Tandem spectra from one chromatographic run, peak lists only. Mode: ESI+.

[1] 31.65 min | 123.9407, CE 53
110.998 100
92.001 99

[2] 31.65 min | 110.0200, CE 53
92.004 100
61.396 78
59.736 73
83.624 70
68.319 69
69.844 66
57.425 66
74.956 66
57.156 63

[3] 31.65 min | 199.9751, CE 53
92.005 100
196.561 87
75.915 86
81.373 81
139.500 80
126.713 80
54.633 79
135.365 74
52.919 74

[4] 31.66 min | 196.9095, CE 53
92.004 100
133.941 50
150.705 46
50.310 32

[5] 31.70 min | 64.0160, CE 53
64.018 100
61.922 88
56.722 85
62.120 83
61.613 79
61.107 79
53.253 79
51.466 77
54.537 76
57.483 76
54.711 75
61.743 75
60.468 75
51.772 74
52.544 74
59.089 72

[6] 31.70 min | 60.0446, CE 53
60.081 100
60.045 49

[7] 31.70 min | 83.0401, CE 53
71.479 100
70.177 84
50.150 82
71.682 82
53.461 77
50.260 74
54.505 73
53.579 68

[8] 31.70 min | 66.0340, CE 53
66.034 100
51.397 4
61.788 4
59.177 4
56.442 4
57.177 4
51.979 4
60.581 4
64.149 4
58.419 4
58.313 3
63.705 3
52.547 3
55.820 3
57.729 3
56.948 3
53.381 3
58.889 3
51.202 3
51.269 3
51.926 3
55.056 3

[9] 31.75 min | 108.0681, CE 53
67.042 100
86.683 76
77.732 70
60.511 61
54.755 56

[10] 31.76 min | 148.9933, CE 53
132.975 100
115.104 84
137.140 73
53.057 70

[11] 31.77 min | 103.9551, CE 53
60.081 100
58.066 52
79.290 47
87.408 45
72.520 41
54.639 36

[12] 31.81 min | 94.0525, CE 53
52.019 100
59.766 83
66.359 81
59.446 80
59.770 80

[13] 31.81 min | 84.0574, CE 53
56.050 100
78.067 54

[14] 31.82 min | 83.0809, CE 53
65.073 100
73.992 99
76.415 96

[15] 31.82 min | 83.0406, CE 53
50.313 100
52.716 90
55.019 88
53.009 88
51.674 77

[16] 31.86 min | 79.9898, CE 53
50.997 100
56.279 93

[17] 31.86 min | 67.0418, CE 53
51.116 100

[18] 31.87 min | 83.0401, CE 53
59.267 100
70.323 91
59.654 91

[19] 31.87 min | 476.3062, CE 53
476.308 100
459.283 61
92.006 29
92.000 26
89.060 24
416.458 24
116.986 21

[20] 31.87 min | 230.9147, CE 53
65.508 100
144.642 95
66.664 92
80.400 79

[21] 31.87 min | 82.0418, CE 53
55.037 100
53.998 54
63.992 50

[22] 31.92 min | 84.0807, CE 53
84.081 100
56.050 83

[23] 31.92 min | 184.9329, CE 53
92.004 100
82.785 66
112.390 65
127.275 65
96.636 63
51.051 62
56.578 56

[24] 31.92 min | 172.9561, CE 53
92.001 100
100.990 31
54.507 30
114.651 25
55.401 22

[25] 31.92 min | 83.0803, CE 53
59.429 100
51.816 85
57.321 84

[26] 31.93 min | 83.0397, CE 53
66.011 100

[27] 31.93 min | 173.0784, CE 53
111.848 100
104.853 91
92.004 88
78.078 86

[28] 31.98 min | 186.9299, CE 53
92.003 100
62.929 75
93.501 53
105.762 52
90.319 49
105.701 48
86.682 47
52.465 46
52.744 44
59.752 43
69.825 43
50.762 38

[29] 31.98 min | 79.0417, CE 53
52.019 100
56.274 7
65.716 7
50.324 6

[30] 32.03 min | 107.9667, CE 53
92.004 100
66.051 94
100.759 88
50.354 87

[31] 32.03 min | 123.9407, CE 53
63.056 100
115.076 99

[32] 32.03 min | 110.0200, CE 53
92.004 100
71.435 68
81.662 64
71.695 62
69.045 60
52.742 59
57.376 56

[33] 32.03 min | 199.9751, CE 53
109.520 100
69.402 78
69.866 76
61.251 72
55.642 72
63.176 64

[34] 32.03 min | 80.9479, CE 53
54.034 100
53.998 46

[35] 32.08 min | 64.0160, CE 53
64.018 100
56.875 48
57.276 44
60.347 40

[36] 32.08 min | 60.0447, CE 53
60.045 100
58.543 5
57.369 5

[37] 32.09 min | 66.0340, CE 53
66.034 100

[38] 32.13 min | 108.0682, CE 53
67.042 100
86.280 59
78.925 56
57.380 54

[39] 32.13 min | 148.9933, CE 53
75.359 100
64.393 95
64.429 85
58.175 76
75.287 75

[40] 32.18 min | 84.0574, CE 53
56.050 100
63.169 84

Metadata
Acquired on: Thermo Q Exactive Orbitrap
Study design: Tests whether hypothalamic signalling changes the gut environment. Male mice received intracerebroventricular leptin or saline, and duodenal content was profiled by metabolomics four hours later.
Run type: blank
Project: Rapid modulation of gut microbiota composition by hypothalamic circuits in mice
